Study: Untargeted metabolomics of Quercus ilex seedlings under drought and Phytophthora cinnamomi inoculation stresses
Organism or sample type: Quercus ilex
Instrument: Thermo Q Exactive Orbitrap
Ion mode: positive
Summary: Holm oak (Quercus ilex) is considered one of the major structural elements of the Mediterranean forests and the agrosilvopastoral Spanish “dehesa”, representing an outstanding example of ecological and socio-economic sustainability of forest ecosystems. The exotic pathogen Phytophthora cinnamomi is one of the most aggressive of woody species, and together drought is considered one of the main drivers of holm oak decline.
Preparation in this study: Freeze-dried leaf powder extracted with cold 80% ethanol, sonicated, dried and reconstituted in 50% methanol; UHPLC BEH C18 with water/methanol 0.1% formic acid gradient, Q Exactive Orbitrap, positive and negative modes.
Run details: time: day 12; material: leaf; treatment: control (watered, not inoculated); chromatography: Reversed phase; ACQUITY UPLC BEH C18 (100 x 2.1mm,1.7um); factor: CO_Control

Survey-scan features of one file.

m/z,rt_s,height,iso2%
244.1902,413,2.9e6,-
291.1197,413,2.4e6,18
272.2214,413,2.3e6,-
163.1113,413,2.2e6,-
147.1165,413,1.8e6,-
499.2146,413,1.7e6,-
604.4031,413,1.4e6,-
641.2554,414,3.5e6,8
441.2086,414,3.0e6,20
129.0543,414,3.9e6,-
423.2344,414,2.7e6,-
500.2116,414,2.0e6,-
211.0961,414,1.6e6,-
147.0647,414,1.4e6,-
543.2401,414,6.8e6,-
273.0983,414,4.1e6,-
257.0851,414,3.7e6,-
309.1174,414,3.7e6,-
266.0905,414,2.8e6,-
85.0281,414,2.2e6,-
239.2000,414,1.5e6,-
277.5985,414,1.4e6,-
521.1618,415,4.7e6,-
539.2087,415,1.9e6,-
450.2325,415,1.3e7,5
293.1377,415,1.5e6,-
236.0800,416,4.3e6,-
267.1561,416,2.1e6,-
226.1796,416,2.0e6,-
645.1801,416,2.9e6,11
597.2506,416,2.1e6,-
383.1668,416,1.9e6,-
454.1811,416,1.6e6,-
595.1434,417,2.6e6,-
581.2556,417,2.3e6,-
139.0387,417,1.6e6,-
193.1195,417,3.5e6,-
489.2086,417,1.8e6,-
243.1351,417,1.4e6,-
221.1531,417,3.5e6,-
191.1036,418,2.3e6,-
545.3284,418,6.8e6,-
505.3360,418,1.7e6,-
523.3466,418,1.6e6,-
325.2731,418,1.4e6,-
516.2429,418,2.6e6,-
551.2087,419,9.7e6,6
251.1612,419,8.9e6,-
397.2190,419,2.0e6,-
246.2059,419,1.7e6,-
195.1740,419,1.5e6,-
211.1298,419,1.4e6,-
193.1584,419,6.5e6,-
501.2296,419,6.2e6,-
211.1688,419,4.8e6,-
243.0879,419,4.1e6,-
175.1477,419,2.8e6,-
479.2476,419,2.4e6,-
833.2976,419,2.3e6,-
171.1375,419,2.0e6,-
177.1634,419,1.8e6,-
259.1010,419,1.5e6,-
355.1720,419,2.6e6,-
417.1537,419,1.7e6,-
129.0543,420,2.4e6,-
1040.7438,420,5.7e6,19
497.1983,420,5.6e6,-
528.8581,420,2.9e6,-
567.2400,421,6.0e6,-
346.1854,421,7.4e6,-
513.1933,421,6.4e6,-
329.1588,421,3.6e6,-
508.2381,421,2.4e6,-
413.1111,421,2.3e6,-
679.2923,421,1.9e6,-
464.2481,422,3.9e6,-
191.1037,422,3.8e6,-
439.2294,422,2.1e6,-
193.1195,422,3.4e6,-
523.2139,423,6.9e6,-
553.2244,423,4.8e6,-
231.1351,423,4.1e6,-
473.2354,423,2.3e6,-
499.2140,423,1.2e7,-
477.2321,423,3.1e6,-
495.1463,423,2.7e6,-
581.2556,423,2.2e6,-
399.2709,423,2.2e6,-
258.0932,423,1.6e6,-
549.2297,423,1.4e6,-
483.2192,424,4.1e6,-
461.2372,424,1.7e6,-
227.1636,424,1.5e6,-
145.0856,424,1.5e6,-
635.2662,424,1.4e6,-
631.2008,424,5.8e6,8
237.1455,424,5.7e6,-
215.1637,424,3.9e6,-
653.1826,424,3.0e6,-
249.1456,424,3.0e6,-
